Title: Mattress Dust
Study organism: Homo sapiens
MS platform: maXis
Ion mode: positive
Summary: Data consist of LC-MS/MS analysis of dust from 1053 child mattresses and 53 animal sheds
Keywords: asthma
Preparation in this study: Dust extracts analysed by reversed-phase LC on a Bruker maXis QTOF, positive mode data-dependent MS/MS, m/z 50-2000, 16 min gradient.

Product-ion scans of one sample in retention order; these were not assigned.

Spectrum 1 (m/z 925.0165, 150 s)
strong [above 50% of base peak]: 922.0110. medium [15-50%]: 923.0113. weak [below 15%]: 677.9827,789.9872.

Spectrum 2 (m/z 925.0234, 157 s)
strong [above 50% of base peak]: 922.0108. medium [15-50%]: 923.0131. weak [below 15%]: 677.9779,789.9815.

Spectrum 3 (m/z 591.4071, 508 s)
strong [above 50% of base peak]: 591.4080. weak [below 15%]: 321.2360.

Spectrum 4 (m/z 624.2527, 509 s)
strong [above 50% of base peak]: 563.2283,624.2545. medium [15-50%]: 519.2294,564.2318,579.2606. weak [below 15%]: 289.1758,565.2285.

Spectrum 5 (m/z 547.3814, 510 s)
strong [above 50% of base peak]: 547.3821. weak [below 15%]: 547.4736.

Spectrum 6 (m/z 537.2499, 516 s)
strong [above 50% of base peak]: 537.2492. medium [15-50%]: 508.2088,509.2112. weak [below 15%]: 435.1841,436.2184,465.1940,465.2660,466.2638,480.2198,482.2212,510.2159,510.2626.

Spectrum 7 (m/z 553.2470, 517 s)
strong [above 50% of base peak]: 551.2655,553.2465. medium [15-50%]: 524.2065,525.2099. weak [below 15%]: 452.2246,463.2087,466.2356,480.2403,481.2627,482.1829,482.2616,496.2047,507.2390,508.2355,522.2262,523.2338,523.2709,526.2153.

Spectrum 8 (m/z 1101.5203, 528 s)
strong [above 50% of base peak]: 551.2653. medium [15-50%]: 552.2698. weak [below 15%]: 533.2549,553.2707.

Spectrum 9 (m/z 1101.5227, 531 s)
strong [above 50% of base peak]: 551.2662. medium [15-50%]: 533.2557,534.2595,552.2667. weak [below 15%]: 553.2715.

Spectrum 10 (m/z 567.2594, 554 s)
strong [above 50% of base peak]: 567.2609. weak [below 15%]: 437.1973,438.2029,438.2435,455.2056,467.2104,468.2046,481.1813,493.2189,495.1998,495.2783,496.2723,510.2291,511.2275,536.2427,537.2463,539.2625,565.2484.

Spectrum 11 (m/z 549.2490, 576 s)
strong [above 50% of base peak]: 478.2372. medium [15-50%]: 479.2403,523.2706,533.2560,549.2487. weak [below 15%]: 422.2469,449.1964,454.2349,463.2483,491.2426,492.2444,495.2764,509.2566,522.2275,524.2718,525.2490,534.2565,536.2423.

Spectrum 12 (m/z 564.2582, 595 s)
strong [above 50% of base peak]: 523.2701,539.2657,564.2608. medium [15-50%]: 135.1173,436.2654,495.2778,505.2497,522.2575,524.2734,538.2555,540.2693,549.2471.
